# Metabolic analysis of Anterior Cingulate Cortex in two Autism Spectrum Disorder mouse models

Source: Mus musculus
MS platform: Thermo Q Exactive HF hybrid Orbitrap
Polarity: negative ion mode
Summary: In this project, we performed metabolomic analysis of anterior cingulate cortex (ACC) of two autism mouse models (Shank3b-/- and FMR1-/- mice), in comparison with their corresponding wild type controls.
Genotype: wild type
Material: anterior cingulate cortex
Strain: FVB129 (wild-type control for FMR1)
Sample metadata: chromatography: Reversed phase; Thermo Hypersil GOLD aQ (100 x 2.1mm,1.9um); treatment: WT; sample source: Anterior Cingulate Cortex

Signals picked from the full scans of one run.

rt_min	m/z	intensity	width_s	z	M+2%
12.68	639.0462	1.9e5	5	1	-
12.68	118.5561	1.7e5	5	-	-
12.68	449.1744	1.7e5	4	-	-
12.68	590.1579	1.6e5	5	1	-
12.68	277.1814	1.5e5	4	-	-
12.68	474.2375	1.4e5	5	-	-
12.68	627.1347	1.3e5	5	-	-
12.68	526.2117	1.3e5	4	-	-
12.68	485.2363	1.1e5	5	-	-
12.69	349.2026	7.5e5	4	1	-
12.69	214.8599	6.4e5	95	-	-
12.69	335.2234	5.4e5	10	1	-
12.69	287.2233	2.6e5	8	-	-
12.69	259.8648	1.4e5	54	-	-
12.70	242.8505	3.2e5	91	-	-
12.70	176.0203	2.2e5	205	-	-
12.70	344.8804	1.7e5	69	-	-
12.70	202.9495	1.7e5	91	-	-
12.70	269.1764	1.5e5	20	-	-
12.71	260.8611	4.1e5	82	-	-
12.71	229.1815	1.8e5	3	-	-
12.72	183.1394	5.0e5	6	1	-
12.72	205.9428	2.8e5	94	-	-
12.72	447.1355	2.5e5	3	-	-
12.72	331.2498	1.0e5	4	-	-
12.73	327.2184	1.3e5	8	-	-
12.73	436.3292	1.2e5	7	-	-
12.75	199.8515	4.2e5	92	-	-
12.75	218.8528	3.4e5	94	-	-
12.75	368.2449	1.6e5	5	-	-
12.76	261.8613	1.3e5	58	-	-
12.76	407.2812	3.3e5	4	1	-
12.76	375.0220	1.3e5	4	-	-
12.76	258.8653	1.3e5	64	-	-
12.77	116.9062	1.7e5	10	-	-
12.77	116.9323	1.4e5	10	-	-
12.78	281.1434	1.4e5	3	-	-
12.78	343.8840	1.3e5	63	-	-
12.80	316.7797	9.4e5	82	-	-
12.80	241.1815	4.6e5	4	1	-
12.80	115.9162	1.5e5	7	-	-
12.81	314.9397	9.6e5	4	1	91
12.81	318.9336	3.2e5	3	-	-
12.81	333.2080	2.4e5	4	1	-
12.81	249.1865	1.4e5	5	-	-
12.81	243.1970	1.4e5	3	-	-
12.81	307.1592	1.1e5	3	-	-
12.81	439.3191	1.1e5	4	-	-
12.82	332.9316	1.5e5	3	-	-
12.82	374.2921	1.2e5	8	-	-
12.83	350.8976	1.1e6	5	1	48
12.83	348.9006	8.9e5	4	1	-
12.83	306.9078	2.6e5	4	-	-
12.83	304.9108	1.9e5	5	-	-
12.83	315.2547	1.3e5	4	-	-
12.83	330.9346	1.3e5	4	-	-
12.83	301.2392	1.2e5	4	-	-
12.83	308.9050	1.2e5	5	-	-
12.84	261.1863	2.0e5	3	-	-
12.84	354.8913	1.2e5	5	-	-
12.84	341.1799	3.8e5	13	-	-
12.84	116.9336	1.1e5	14	-	-
12.85	215.1658	4.1e5	4	1	-
12.85	175.0632	9.7e4	102	-	-
12.85	299.7769	1.6e5	73	1	-
12.87	341.2453	1.3e5	10	-	-
12.88	353.1800	5.1e5	14	1	-
12.88	267.1972	3.4e5	4	1	-
12.88	115.9440	2.9e5	13	-	-
12.88	116.9517	1.7e5	23	-	-
12.89	145.0297	3.0e5	196	-	-
12.90	227.1659	3.4e5	4	1	-
12.90	115.9162	1.5e5	12	-	-
12.90	237.1172	1.4e5	3	-	-
12.90	308.2239	1.6e5	24	1	-
12.91	359.2235	2.8e5	5	1	-
12.91	357.2460	1.4e5	3	-	-
12.91	375.2187	1.4e5	5	-	-
12.91	335.2235	1.0e6	4	1	-
12.91	259.0495	1.6e5	135	-	-
12.93	183.1394	1.6e5	6	-	-
12.93	325.1695	1.3e5	4	-	-
12.94	417.2290	1.4e5	5	1	-
12.95	311.2236	8.4e5	7	1	-
12.96	327.1643	1.1e5	4	-	-
12.97	115.9428	2.5e5	5	-	-
12.97	299.0270	1.0e5	5	-	-
12.98	243.1970	2.7e5	3	1	-
12.98	116.9526	1.4e5	3	-	-
12.98	310.2397	1.2e5	7	-	-
12.98	244.1381	1.1e5	3	-	-
12.99	116.9068	1.6e5	20	-	-
13.00	285.2077	5.6e5	4	1	-
13.00	115.8976	2.4e5	4	-	-
13.00	278.0499	1.8e5	147	-	-
13.00	283.1922	1.1e6	19	1	-
13.00	191.0715	4.5e5	99	-	-
13.00	115.8992	2.9e5	16	-	-
13.01	333.2081	1.3e5	6	-	-
13.02	229.1814	5.4e5	3	1	-
13.02	115.9436	2.9e5	2	-	-
13.02	281.2128	2.8e5	7	-	-
13.02	373.2026	2.0e5	4	1	-
13.03	307.1593	1.3e5	4	-	-
13.03	287.2234	5.1e5	5	1	-
13.03	329.2341	1.1e5	5	-	-
13.04	428.8746	1.3e5	3	-	-
13.04	241.1815	7.0e5	4	1	-
13.04	317.7798	3.2e5	70	-	-
13.04	281.1434	2.0e5	3	-	-
13.05	318.7782	1.1e5	65	-	-
13.05	290.2133	1.1e5	6	-	-
13.06	279.0463	1.2e5	111	-	-
13.06	231.1395	1.1e5	4	-	-
13.06	255.1972	2.5e5	4	1	-
13.06	313.1817	1.6e5	4	-	-
13.06	335.1913	1.2e5	3	-	-
13.08	219.1760	1.4e5	6	-	-
13.08	448.3079	9.9e4	4	-	-
13.09	333.0392	1.0e5	98	-	-
13.10	295.2286	2.2e5	4	1	-
13.11	381.3505	9.9e4	15	-	-
13.12	355.1956	3.5e5	14	1	-
13.12	383.2209	2.0e5	19	-	-
13.12	337.2393	1.1e5	8	-	-
13.13	177.0559	5.3e5	189	-	-
13.13	144.0333	2.3e5	188	-	-
13.13	321.0581	2.1e5	114	-	-
13.13	415.2616	1.2e5	3	-	-
13.13	195.1395	1.2e5	4	-	-
13.13	165.0358	1.0e5	120	-	-
13.13	176.0596	3.9e5	191	-	-
13.13	374.2922	3.2e5	6	1	-
13.13	249.1500	1.5e5	4	-	-
13.13	159.0454	1.1e5	91	-	-
13.14	285.2078	5.7e5	5	-	-
13.14	115.9163	1.2e5	4	-	-
13.14	265.0306	5.2e5	113	-	-
13.14	311.1332	3.3e5	3	1	-
13.16	314.0787	2.4e5	4	-	-
13.16	115.9235	2.3e5	4	-	-
13.16	115.9424	2.2e5	1	-	-
13.16	297.0479	5.2e5	4	-	-
13.16	473.2212	1.9e5	9	1	-
13.16	315.0759	1.7e5	4	-	-
13.17	298.0472	1.2e5	4	-	-
13.18	303.1824	1.3e5	23	-	-
13.19	309.2080	1.7e5	3	-	-
13.19	287.2234	1.4e5	4	-	-
13.19	349.1697	1.1e5	4	-	-
13.20	243.1970	5.9e5	4	1	-
13.20	308.0413	2.5e5	109	-	-
13.20	432.2799	1.5e5	7	-	-
13.20	381.0750	1.0e5	5	-	-
13.21	222.0230	2.6e5	128	-	-
13.21	115.9161	1.3e5	7	-	-
13.22	115.8980	2.7e5	5	-	-
13.22	223.0194	2.2e5	119	-	-
13.22	115.9448	1.9e5	2	-	-
13.22	116.9530	9.7e4	2	-	-
13.23	384.3127	7.2e5	6	1	-
13.23	197.1551	6.9e5	4	1	-
13.23	292.2290	6.1e5	21	-	-
13.23	115.9163	1.6e5	6	-	-
13.23	333.2080	1.3e5	5	-	-
13.23	448.3078	1.0e5	3	-	-
13.24	264.0343	7.3e5	117	-	-
13.24	350.0526	1.9e5	106	-	-
13.24	263.1658	1.0e5	4	-	-
13.25	115.9432	2.8e5	3	-	-
13.25	189.0788	1.0e5	32	-	-
13.26	255.1972	3.8e5	4	1	-
13.26	307.1592	1.2e5	3	-	-
13.27	345.1505	2.7e5	4	1	-
13.27	331.0458	1.6e5	105	-	-
13.27	325.1695	1.5e5	4	-	-
13.27	447.0653	1.0e5	4	-	-
13.28	277.1816	1.0e5	8	-	-
13.29	303.0568	1.5e5	110	-	-
13.29	115.9248	2.5e5	15	-	-
13.29	319.0651	2.3e5	151	-	-
13.29	335.1915	2.0e5	7	-	-
13.29	116.9314	1.6e5	6	-	-
13.29	381.0816	1.4e5	3	-	-
13.30	163.0403	4.6e5	205	-	-
13.30	190.0752	3.5e5	87	-	-
13.30	296.2237	2.5e5	13	-	-
13.30	312.2553	2.1e5	6	1	-
13.30	538.2590	1.6e5	5	-	-
13.30	325.2391	1.5e5	5	-	-
13.30	239.0341	1.3e5	117	-	-
13.31	372.2763	4.5e5	6	1	-
13.31	115.8995	2.6e5	7	-	-
13.31	197.0228	2.4e5	128	-	-
13.31	309.0379	1.8e5	99	-	-
13.31	116.9071	1.4e5	7	-	-
13.31	314.2709	1.2e5	4	-	-
13.32	374.2921	5.6e5	4	1	-
13.32	229.1814	2.4e5	3	-	-
13.32	293.2322	1.3e5	14	-	-
